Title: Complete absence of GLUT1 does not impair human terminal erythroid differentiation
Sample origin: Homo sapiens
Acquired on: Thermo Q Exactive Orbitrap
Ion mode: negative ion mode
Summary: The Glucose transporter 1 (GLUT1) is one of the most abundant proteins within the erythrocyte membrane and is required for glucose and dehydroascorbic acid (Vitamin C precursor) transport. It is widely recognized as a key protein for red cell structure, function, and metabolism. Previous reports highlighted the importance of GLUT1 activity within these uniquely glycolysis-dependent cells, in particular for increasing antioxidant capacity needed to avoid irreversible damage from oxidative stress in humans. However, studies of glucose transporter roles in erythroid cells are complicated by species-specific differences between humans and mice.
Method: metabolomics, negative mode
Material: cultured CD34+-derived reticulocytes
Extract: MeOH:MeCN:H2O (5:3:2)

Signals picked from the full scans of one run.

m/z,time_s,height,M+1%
729.625,176,3.0e4,73
337.236,176,2.2e4,-
495.317,176,1.3e4,-
267.143,176,9.5e3,-
897.813,176,7.7e3,-
190.014,176,7.2e3,-
243.123,176,7.0e3,-
722.973,176,6.6e3,-
312.172,177,3.2e4,-
326.187,177,2.7e4,-
309.174,177,2.2e4,-
79.956,177,1.1e4,-
561.437,177,9.8e3,-
100.924,177,9.6e3,-
337.205,177,8.1e3,-
217.853,177,7.5e3,-
399.251,177,7.3e3,-
141.091,177,6.9e3,-
118.003,177,6.0e3,-
571.326,177,1.5e4,-
236.096,177,1.0e4,-
136.990,177,5.5e3,-
653.459,177,4.8e4,50
441.263,177,4.2e4,28
821.647,177,3.3e4,-
136.897,177,3.1e4,-
403.309,177,3.1e4,-
615.360,177,2.9e4,-
755.526,177,2.7e4,-
706.573,177,2.4e4,-
756.529,177,2.2e4,69
823.645,177,1.8e4,-
647.306,177,1.5e4,-
427.219,177,1.4e4,-
421.148,177,1.4e4,-
487.278,177,1.3e4,-
596.347,177,1.2e4,-
731.436,177,1.1e4,73
680.478,177,1.0e4,-
517.278,177,9.8e3,-
665.316,177,9.2e3,-
782.544,177,9.0e3,-
421.226,177,9.0e3,-
822.437,177,8.1e3,-
516.283,177,8.1e3,-
797.555,177,8.0e3,-
327.180,177,7.9e3,-
183.004,177,7.6e3,-
446.170,178,6.2e3,-
241.144,178,5.5e3,-
729.564,178,7.8e3,-
611.544,179,3.3e4,45
179.988,179,7.8e3,-
327.254,179,6.9e3,-
144.044,179,8.3e3,-
257.139,179,9.5e3,-
155.107,179,5.2e3,-
581.357,180,7.7e3,-
96.007,180,7.2e3,-
141.922,180,7.2e3,-
447.333,180,7.1e3,-
109.039,180,7.1e3,-
462.117,180,6.3e3,-
127.075,180,6.2e3,-
118.028,180,5.8e3,-
164.034,180,7.4e3,-
122.023,181,1.1e4,-
112.039,181,7.0e3,-
152.034,181,6.9e3,-
98.970,181,6.2e3,-
172.141,181,5.5e3,-
227.092,181,5.5e3,-
216.054,181,5.1e3,-
619.483,181,1.1e4,-
140.985,181,1.0e4,-
166.013,181,9.5e3,-
709.965,181,8.3e3,-
461.348,181,8.0e3,-
131.034,181,7.5e3,-
112.986,181,6.9e3,-
790.538,182,3.1e4,-
535.352,182,8.8e3,-
125.898,182,8.5e3,-
217.107,182,7.9e3,-
229.144,182,6.6e3,-
113.023,182,6.0e3,-
307.264,182,4.9e4,20
267.233,182,3.0e4,-
417.322,182,1.6e4,-
145.086,182,8.7e3,-
160.942,182,8.6e3,-
227.165,182,8.2e3,-
167.019,182,7.8e3,-
136.963,182,7.8e3,-
135.049,182,7.6e3,-
253.093,182,7.3e3,-
299.259,182,7.1e3,-
259.118,182,7.0e3,-
143.034,182,6.5e3,-
367.215,182,6.3e3,-
